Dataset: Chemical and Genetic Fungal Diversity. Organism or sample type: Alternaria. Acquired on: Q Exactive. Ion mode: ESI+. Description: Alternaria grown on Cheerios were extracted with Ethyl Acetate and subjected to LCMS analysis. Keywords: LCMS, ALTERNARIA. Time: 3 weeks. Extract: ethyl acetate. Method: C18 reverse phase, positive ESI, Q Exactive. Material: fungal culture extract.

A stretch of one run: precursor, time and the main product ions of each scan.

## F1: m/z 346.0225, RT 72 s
{"mzs": [346.0224, 102.0914, 123.1169, 243.0746],
 "intensities": [100.0, 10.2, 2.3, 2.1]}

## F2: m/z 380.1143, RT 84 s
{"mzs": [299.0349, 287.0351, 160.0282, 317.0451, 142.0176, 335.0566, 278.1475, 339.0515, 178.0393, 257.0250],
 "intensities": [100.0, 86.5, 57.0, 32.4, 23.3, 14.7, 13.4, 13.1, 13.1, 12.2]}

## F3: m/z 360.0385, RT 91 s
{"mzs": [360.0382, 257.0896, 116.1070, 177.0882],
 "intensities": [100.0, 7.9, 4.9, 2.0]}

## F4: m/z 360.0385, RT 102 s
{"mzs": [360.0383, 257.0896, 116.1071],
 "intensities": [100.0, 7.4, 6.0]}

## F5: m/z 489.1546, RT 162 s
{"mzs": [282.0649, 254.0700, 300.0754, 489.1545, 238.0751, 236.0593, 264.0539, 305.0809, 283.0680, 471.1440],
 "intensities": [100.0, 59.0, 32.3, 28.5, 23.8, 19.0, 14.3, 9.7, 7.3, 6.9]}

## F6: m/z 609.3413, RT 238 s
{"mzs": [324.1479, 342.1584, 609.3413, 365.1744, 325.1512, 306.1374, 343.1619, 160.0281, 257.1060, 142.0176],
 "intensities": [100.0, 71.1, 32.3, 16.7, 8.5, 7.5, 6.1, 5.2, 4.3, 3.1]}

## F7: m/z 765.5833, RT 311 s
{"mzs": [765.5831, 747.5731, 707.5404, 81.0699, 109.1012, 107.0856, 95.0855, 121.1013, 748.5767],
 "intensities": [100.0, 1.8, 0.7, 0.6, 0.6, 0.6, 0.6, 0.5, 0.5]}

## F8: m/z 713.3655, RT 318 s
{"mzs": [651.3293, 337.1594, 369.1855, 652.3315, 683.3548, 207.0990, 413.2118, 177.0883, 261.1071, 338.1627],
 "intensities": [100.0, 58.4, 26.1, 18.4, 17.1, 10.4, 9.9, 9.2, 7.3, 5.0]}

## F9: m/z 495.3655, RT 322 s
{"mzs": [495.3654, 463.3399, 421.3279, 236.1497, 477.3558, 95.0854],
 "intensities": [100.0, 1.9, 1.2, 0.8, 0.7, 0.5]}

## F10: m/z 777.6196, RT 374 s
{"mzs": [777.6194, 759.6088, 147.1167],
 "intensities": [100.0, 1.5, 0.6]}

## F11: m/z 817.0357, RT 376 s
{"mzs": [197.0558, 233.1071, 232.0996, 312.0977, 408.0139, 411.1450, 284.1030, 296.1029, 252.0768, 234.1106],
 "intensities": [100.0, 71.3, 60.8, 45.0, 27.9, 22.6, 14.1, 9.1, 7.7, 7.2]}

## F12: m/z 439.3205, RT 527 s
{"mzs": [81.0699, 95.0856, 109.1012, 149.1326, 121.1012, 439.3249, 107.0855, 69.0700, 123.1168, 135.1169],
 "intensities": [100.0, 81.0, 64.9, 58.7, 58.4, 55.5, 43.1, 42.0, 40.5, 38.7]}

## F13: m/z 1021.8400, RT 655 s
{"mzs": [741.5992, 1021.8395, 742.6027, 723.5886],
 "intensities": [100.0, 67.3, 25.6, 2.3]}

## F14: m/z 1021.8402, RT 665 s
{"mzs": [741.5990, 1021.8394, 742.6024, 723.5888],
 "intensities": [100.0, 57.1, 24.3, 2.8]}

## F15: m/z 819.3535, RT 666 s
{"mzs": [196.1122, 748.3024, 604.1740, 819.3531, 412.1571, 749.3053, 776.3340, 409.0818, 605.1766, 449.1003],
 "intensities": [100.0, 84.6, 79.6, 69.0, 33.6, 24.1, 23.3, 19.8, 18.3, 14.4]}

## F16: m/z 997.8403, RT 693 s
{"mzs": [741.5995, 997.8401, 742.6030, 723.5895],
 "intensities": [100.0, 60.4, 28.5, 2.0]}

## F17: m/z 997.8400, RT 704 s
{"mzs": [741.5994, 997.8396, 742.6027, 723.5892],
 "intensities": [100.0, 55.9, 25.9, 3.0]}

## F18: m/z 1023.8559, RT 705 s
{"mzs": [741.5995, 1023.8559, 742.6028, 723.5894],
 "intensities": [100.0, 62.7, 25.8, 2.9]}

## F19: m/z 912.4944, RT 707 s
{"mzs": [484.2144, 412.1572, 502.2249, 912.4941, 841.4431, 501.2177, 525.2413, 430.1677, 842.4467, 485.2195],
 "intensities": [100.0, 86.0, 69.9, 66.0, 53.6, 39.4, 33.9, 32.5, 22.3, 21.2]}

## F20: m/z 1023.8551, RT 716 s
{"mzs": [741.5994, 1023.8569, 742.6028, 723.5885, 426.2393],
 "intensities": [100.0, 68.1, 24.5, 3.4, 2.6]}

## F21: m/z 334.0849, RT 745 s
{"mzs": [293.0583, 288.0530, 270.0424, 311.0689, 334.0849, 158.9740, 294.0617, 252.0309, 271.0452, 289.0561],
 "intensities": [100.0, 68.5, 64.8, 25.4, 21.1, 9.2, 9.2, 7.2, 4.9, 4.5]}
